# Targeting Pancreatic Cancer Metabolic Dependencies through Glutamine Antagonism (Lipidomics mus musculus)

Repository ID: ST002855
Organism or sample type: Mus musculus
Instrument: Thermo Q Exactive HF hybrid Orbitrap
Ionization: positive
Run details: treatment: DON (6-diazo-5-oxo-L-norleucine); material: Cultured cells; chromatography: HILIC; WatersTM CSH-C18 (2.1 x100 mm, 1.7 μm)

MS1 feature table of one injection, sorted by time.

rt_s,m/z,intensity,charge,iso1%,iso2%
8,444.3167,1.5e5,-,-,-
8,1621.9635,1.1e5,-,-,-
8,447.3469,1.1e5,-,-,-
8,402.2693,9.6e4,1,32,-
8,435.2950,7.2e4,-,-,-
8,550.2172,4.9e4,-,-,-
8,537.1652,4.6e4,-,-,-
8,416.2853,3.8e4,-,-,-
10,365.2657,1.8e5,1,25,-
10,441.2971,9.6e4,-,-,-
10,486.3267,8.0e4,1,28,-
10,1821.9507,7.6e4,1,38,-
10,501.2435,6.3e4,-,-,-
10,385.3459,5.2e4,-,-,-
10,448.2178,4.6e4,-,-,-
10,356.2271,3.6e4,-,-,-
10,498.2905,3.1e4,-,-,-
10,400.2538,2.6e4,-,-,-
10,553.1965,2.2e4,1,58,-
10,773.2737,2.1e4,-,-,-
10,774.2719,1.7e4,-,-,-
10,518.5138,1.7e4,-,-,-
10,406.2439,1.7e4,-,-,-
10,400.2796,1.5e4,-,-,-
10,701.2531,1.5e4,-,-,-
11,464.2120,1.4e5,1,27,-
11,411.1621,9.8e4,1,26,-
11,471.1620,9.7e4,1,13,-
11,405.2999,5.0e4,-,-,-
11,466.2274,4.7e4,1,26,-
11,484.1942,3.9e4,-,-,-
11,492.2793,3.7e4,-,-,-
11,1921.9445,3.5e4,1,53,-
11,417.3769,2.8e4,-,-,-
11,428.2851,2.3e4,-,-,-
11,666.3330,2.2e4,-,-,-
11,353.3240,1.9e4,-,-,-
11,353.3411,1.7e4,-,-,-
11,447.1864,1.7e4,-,-,-
11,663.4532,1.6e4,-,-,-
12,454.2639,1.2e5,1,22,-
12,394.3464,9.0e4,1,36,-
12,508.2384,3.7e4,-,-,-
14,450.0600,3.8e4,-,-,-
14,423.2350,2.1e4,-,-,-
16,413.3621,1.5e4,-,-,-
18,562.5399,1.5e4,-,-,-
20,593.3083,1.7e4,1,46,-
23,383.2637,1.6e4,-,-,-
24,607.3242,1.5e4,-,-,-
26,361.2343,2.4e4,-,-,-
26,406.3027,1.6e4,-,-,-
27,540.3163,1.7e4,1,36,-
31,473.2645,2.4e4,-,-,-
31,428.2491,1.7e4,-,-,-
35,365.1356,2.2e4,-,-,-
38,450.4046,1.7e4,-,-,-
38,355.1488,1.6e4,-,-,-
41,419.2750,3.1e4,-,-,-
41,399.1778,2.3e4,-,-,-
43,399.2506,5.1e4,-,-,-
46,355.3315,5.3e4,1,25,-
47,411.0936,7.3e4,1,25,17
48,413.3373,2.9e4,-,-,-
56,461.2851,1.3e5,-,-,-
56,441.1885,8.0e4,-,-,-
56,490.3373,6.3e4,-,-,-
56,537.8787,5.3e4,1,17,-
56,504.3529,3.5e4,-,-,-
56,448.2907,2.9e4,-,-,-
56,555.8895,2.1e4,-,-,-
56,462.3059,1.6e4,-,-,-
56,533.8845,1.5e4,-,-,-
57,485.1124,2.0e4,-,-,-
60,461.3578,3.2e4,-,-,-
61,361.2347,1.9e4,1,25,-
63,550.9111,4.3e4,-,-,-
65,383.2039,1.2e5,-,-,-
66,374.0368,1.2e5,-,-,-
66,352.0549,1.1e5,-,-,-
66,589.0443,3.2e4,-,-,-
66,379.0375,2.3e4,-,-,-
66,611.0265,2.3e4,-,-,-
66,472.0041,2.3e4,-,-,-
66,630.0711,2.2e4,-,-,-
66,608.0894,2.1e4,-,-,-
66,652.0529,1.8e4,-,-,-
66,708.0803,1.7e4,-,-,-
68,357.0552,4.8e4,-,-,-
68,686.0987,3.7e4,-,-,-
68,405.0094,3.2e4,-,-,-
68,716.0258,3.2e4,-,-,-
68,720.0200,3.0e4,-,-,-
68,540.3168,2.0e4,-,-,-
68,370.0522,2.0e4,-,-,-
68,584.0890,1.7e4,-,-,-
68,722.0168,1.6e4,-,-,-
69,355.0633,2.0e5,1,25,-
69,717.0612,1.5e5,-,-,-
69,709.0731,1.3e5,-,-,-
69,362.0847,1.3e5,-,-,-
69,1194.0907,1.3e5,-,-,-
69,664.1168,1.2e5,1,28,-
69,1198.0850,9.9e4,-,-,-
69,719.0582,6.1e4,-,-,-
69,448.0511,5.8e4,-,-,-
69,359.1034,5.3e4,-,-,-
69,718.0227,4.2e4,-,-,-
69,1193.0910,4.2e4,-,-,-
69,560.0790,1.6e4,-,-,-
70,568.1848,1.1e5,-,-,-
70,446.0541,9.1e4,-,-,-
70,444.0569,8.6e4,-,-,-
70,499.0572,4.8e4,-,-,-
70,356.0755,3.8e4,-,-,-
70,892.2907,3.3e4,-,-,-
70,368.0282,1.7e4,-,-,-
70,500.3220,1.4e4,-,-,-
72,406.1319,1.2e5,-,-,-
72,365.1054,7.3e4,-,-,-
72,400.0402,2.5e4,-,-,-
72,419.2753,1.9e4,-,-,-
73,388.2540,9.2e4,-,-,-
73,432.2805,8.9e4,-,-,-
73,476.3065,7.6e4,-,-,-
76,572.9662,2.2e5,-,-,-
76,463.0147,2.1e5,-,-,-
76,627.0211,1.9e5,-,-,-
76,476.9473,1.8e5,-,-,-
76,558.9505,1.7e5,-,-,-
76,425.2872,1.7e5,1,18,-
76,640.9539,1.5e5,-,-,-
76,613.0052,1.4e5,-,-,-
76,695.0086,1.4e5,-,-,-
76,722.9568,1.3e5,-,-,-
76,654.9694,1.2e5,-,-,-
76,408.0591,1.0e5,-,-,-
76,506.9369,8.9e4,-,-,-
76,804.9602,8.2e4,-,-,-
76,790.9445,7.9e4,-,-,-
76,626.9383,7.9e4,-,-,-
76,708.9411,7.7e4,-,-,-
76,560.9477,7.5e4,-,-,-
76,393.2093,6.8e4,-,-,-
76,574.9245,6.5e4,-,-,-
76,424.9340,6.5e4,-,-,-
76,872.9465,6.4e4,-,-,-
76,457.2776,6.0e4,-,-,-
76,381.0117,5.7e4,-,-,-
76,656.9271,5.1e4,-,-,-
76,456.0588,5.0e4,-,-,-
76,492.9215,5.0e4,-,-,-
76,738.9306,4.6e4,-,-,-
76,353.1568,4.1e4,-,-,-
76,464.9730,3.7e4,-,-,-
76,393.2972,3.3e4,-,-,-
76,858.9303,3.1e4,-,-,-
76,413.1600,3.0e4,-,-,-
76,369.2244,2.9e4,-,-,-
76,361.1256,2.3e4,-,-,-
76,492.9323,2.3e4,-,-,-
76,427.1362,2.1e4,-,-,-
76,724.9144,1.9e4,-,-,-
77,926.9809,2.1e5,-,-,-
77,858.9937,2.1e5,-,-,-
77,472.9605,2.0e5,-,-,-
77,399.1779,2.0e5,1,19,-
77,614.9429,1.9e5,-,-,-
77,734.9439,1.8e5,-,-,-
77,374.0560,1.8e5,-,-,-
77,696.9456,1.7e5,-,-,-
77,450.9364,1.7e5,-,-,-
77,654.0685,1.7e5,-,-,-
77,898.9493,1.6e5,-,-,-
77,628.9585,1.6e5,-,-,-
77,382.9491,1.5e5,-,-,-
77,950.9628,1.5e5,-,-,-
77,668.0844,1.5e5,-,-,-
77,868.9603,1.5e5,1,20,-
77,980.9518,1.5e5,1,29,-
77,786.9574,1.5e5,-,-,-
77,1060.9977,1.4e5,-,-,-
77,425.2143,1.4e5,1,21,-
77,994.9682,1.4e5,-,-,-
77,652.9409,1.3e5,-,-,-
77,736.0718,1.3e5,-,-,-
77,1046.9821,1.2e5,-,-,-
77,530.0182,1.2e5,-,-,-
77,356.0455,1.2e5,-,-,-
77,441.2974,1.2e5,-,-,-
77,558.0495,1.2e5,-,-,-
77,351.2503,1.2e5,1,31,-
77,704.9548,1.1e5,-,-,-
77,682.9303,1.1e5,-,-,-
77,365.1569,1.1e5,-,-,-
77,778.9492,1.0e5,-,-,-
77,764.9335,1.0e5,-,-,-
77,1062.9565,1.0e5,-,-,-
77,860.9520,9.8e4,-,-,-
77,574.0447,9.6e4,-,-,-
77,441.1884,9.4e4,-,-,-
77,538.0621,9.4e4,-,-,-
77,600.9270,9.3e4,-,-,-
77,710.9616,9.2e4,-,-,-
77,709.0243,9.2e4,-,-,-
77,818.0742,9.2e4,-,-,-
77,409.1832,9.1e4,-,-,-
77,488.9345,9.1e4,-,-,-
77,365.2659,8.3e4,-,-,-
77,1076.9714,8.1e4,-,-,-
77,722.0565,8.1e4,-,-,-
77,884.9334,8.0e4,-,-,-
77,777.0118,7.8e4,-,-,-
77,570.9375,7.6e4,-,-,-
77,520.0516,7.0e4,-,-,-
77,1032.9662,7.0e4,-,-,-
77,640.0531,6.9e4,-,-,-
77,492.0411,6.6e4,-,-,-
77,448.0152,6.6e4,-,-,-
77,411.1624,6.5e4,-,-,-
77,588.0391,6.3e4,-,-,-
77,804.0593,6.3e4,-,-,-
77,421.3287,6.1e4,-,-,-
77,478.9889,6.1e4,-,-,-
77,360.0402,5.9e4,-,-,-
77,708.0404,5.9e4,-,-,-
77,390.9574,5.8e4,-,-,-
77,438.0487,5.7e4,-,-,-
77,473.2509,5.7e4,-,-,-
77,368.9333,5.6e4,-,-,-
77,1048.9406,5.4e4,-,-,-
77,497.2358,5.4e4,-,-,-
77,622.9512,5.3e4,-,-,-
77,560.9917,5.2e4,-,-,-
77,642.9954,4.8e4,-,-,-
77,462.0308,4.8e4,-,-,-
77,436.9207,4.6e4,-,-,-
77,560.0288,4.6e4,-,-,-
77,355.1488,4.4e4,-,-,-
77,668.9145,4.4e4,-,-,-
77,588.9398,4.2e4,-,-,-
77,546.9763,4.2e4,-,-,-
77,478.0258,4.0e4,-,-,-
77,437.3024,3.7e4,-,-,-
77,355.0461,3.6e4,-,-,-
77,410.0383,3.0e4,-,-,-
77,460.0151,2.4e4,-,-,-
79,966.9372,1.2e5,-,-,-
79,518.9239,9.2e4,-,-,-
79,802.9316,8.6e4,-,-,-
79,846.9365,7.4e4,-,-,-
79,914.9234,7.2e4,-,-,-
79,720.9282,4.9e4,-,-,-
79,441.2612,4.9e4,-,-,-
79,405.1859,3.5e4,-,-,-
79,367.2244,2.8e4,-,-,-
79,410.9297,2.7e4,-,-,-
79,426.9882,2.2e4,-,-,-
79,405.2457,1.6e4,-,-,-
82,365.1934,1.6e5,-,-,-
82,381.1673,7.9e4,-,-,-
82,451.1307,2.2e4,-,-,-
82,427.0679,1.8e4,-,-,-
82,507.2078,1.4e4,-,-,-
83,533.8848,4.8e4,-,-,-
83,389.2509,1.8e4,-,-,-
83,435.9794,1.6e4,-,-,-
84,485.3586,6.1e4,1,32,-
84,501.0864,5.5e4,1,28,30
84,468.3896,2.3e4,-,-,-
84,362.3051,2.0e4,-,-,-
86,371.1012,4.2e4,1,27,20
86,463.1302,2.9e4,-,-,-
86,367.2689,2.4e4,-,-,-
86,384.2955,2.1e4,-,-,-
86,485.1125,2.0e4,-,-,-
86,445.1205,1.8e4,-,-,-
86,512.2434,1.5e4,-,-,-
87,406.2013,8.9e4,1,34,-
87,442.3377,3.5e4,1,23,-
87,432.1032,3.1e4,1,21,-
87,364.1906,2.9e4,-,-,-
87,424.3632,2.6e4,1,24,-
87,356.2908,2.0e4,-,-,-
87,444.3011,1.9e4,-,-,-
87,388.2327,1.7e4,-,-,-
88,398.2591,9.8e4,1,31,-
88,374.0368,2.2e4,-,-,-
88,352.0549,2.2e4,-,-,-
88,394.1471,1.9e4,-,-,-
89,425.1359,9.4e4,1,25,-
89,387.1801,8.0e4,1,28,-
89,445.2337,6.9e4,1,30,-
89,500.3794,3.6e4,1,24,-
89,350.3328,2.1e4,-,-,-
91,409.1621,6.5e4,1,20,-
91,356.0755,2.3e4,-,-,-
92,434.3126,3.4e4,1,25,28
92,558.4212,3.0e4,1,30,-
92,449.3486,2.0e4,-,-,-
92,390.3365,1.9e4,1,31,-
92,558.3849,1.8e4,-,-,-
93,428.1091,2.6e4,1,17,-
93,485.0626,1.8e4,1,38,-
93,359.1051,1.7e4,-,-,-
93,401.0900,1.7e4,-,-,-
93,514.3586,1.5e4,-,-,-
95,533.8846,7.5e4,1,23,-
95,463.0807,2.5e4,-,-,-
95,388.2745,2.3e4,1,38,-
95,593.9422,1.9e4,-,-,-
96,359.2115,5.3e4,1,27,-
96,599.3904,3.6e4,1,41,-
96,399.2278,1.8e4,1,35,-
96,658.5103,1.5e4,-,-,-
97,408.1404,1.9e4,-,-,-
97,384.7718,1.9e4,-,-,-
97,443.1124,1.6e4,-,-,-
99,466.3214,7.1e4,1,34,-
99,352.3209,3.5e4,1,25,-
99,473.2646,2.1e4,-,-,-
99,614.4839,2.0e4,1,34,-
99,362.1595,1.9e4,-,-,-
99,387.1734,1.7e4,1,27,-
99,616.4633,1.6e4,1,42,-
99,674.5049,1.5e4,1,29,-
100,464.3581,2.6e4,-,-,-
100,385.9873,2.4e4,-,-,-
100,387.1928,1.6e4,-,-,-
100,435.3680,1.6e4,-,-,-
101,491.2598,1.4e5,1,27,4
101,439.1501,4.5e4,1,25,-
101,415.1055,3.8e4,1,17,41
101,499.0782,3.6e4,1,48,-
101,373.1208,3.4e4,1,23,15
101,419.2754,1.8e4,1,27,-
101,657.3204,1.6e4,1,45,-
101,385.2736,1.5e4,-,-,-
101,373.2271,1.4e4,-,-,-
103,477.0964,6.0e4,1,17,10
103,442.1247,5.2e4,1,21,-
103,691.3051,4.1e4,1,39,-
103,398.1736,3.0e4,-,-,-
103,378.0578,2.7e4,-,-,-
103,669.3232,1.9e4,1,53,-
103,361.2734,1.8e4,-,-,-
103,397.1396,1.7e4,-,-,-
103,521.1534,1.6e4,-,-,-
103,461.2851,1.5e4,-,-,-
104,388.2383,2.2e4,1,19,-
104,671.3364,1.5e4,-,-,-
105,570.4575,2.2e4,1,36,-
105,360.3106,1.9e4,-,-,-
106,526.4312,3.0e4,1,32,-
109,537.8789,1.5e5,1,17,-
109,493.3482,7.1e4,1,27,-
109,555.8895,6.8e4,1,15,-
109,597.9366,5.3e4,1,23,-
109,457.2768,4.5e4,1,26,-
109,533.8845,4.1e4,1,20,79
109,578.9054,3.9e4,1,22,-
109,454.3275,2.7e4,-,-,-
109,554.9057,1.5e4,-,-,-
109,553.8941,1.5e4,-,-,-
110,482.4049,3.6e4,1,34,-
112,491.1119,7.2e4,1,22,11
112,453.1653,5.9e4,1,22,-
112,412.1891,3.0e4,1,21,-
112,697.3541,2.6e4,1,41,-
112,514.0985,2.0e4,-,-,-
112,535.1687,1.8e4,-,-,-
112,491.1214,1.6e4,-,-,-
113,384.2431,1.3e5,1,29,-
113,719.3362,4.8e4,1,54,-
113,429.1213,4.3e4,1,20,37
113,513.0939,3.6e4,-,-,-
113,387.1363,3.3e4,1,25,-
114,461.3579,1.5e5,1,21,-
114,425.2871,1.0e5,1,22,-
114,456.1397,7.2e4,1,22,-
114,403.3051,7.1e4,1,21,-
114,438.3789,3.6e4,1,25,-
114,411.1553,2.0e4,1,23,-
114,490.4099,1.7e4,-,-,-
114,699.3668,1.6e4,-,-,-
116,375.2428,3.1e4,1,28,-
116,633.3951,2.2e4,1,54,-
116,446.3167,2.0e4,1,38,-
116,433.2961,1.6e4,-,-,-
117,351.1939,4.9e4,1,18,-
117,384.2530,2.3e4,-,-,-
117,504.3235,1.9e4,1,40,-
117,468.3002,1.7e4,-,-,-
117,424.3535,1.4e4,-,-,-
118,429.2901,6.6e4,1,36,-
118,363.2890,2.2e4,-,-,-
118,645.3010,1.5e4,-,-,-
120,388.2819,3.0e4,1,25,-
120,623.3194,1.7e4,-,-,-
120,394.3528,1.5e4,-,-,-
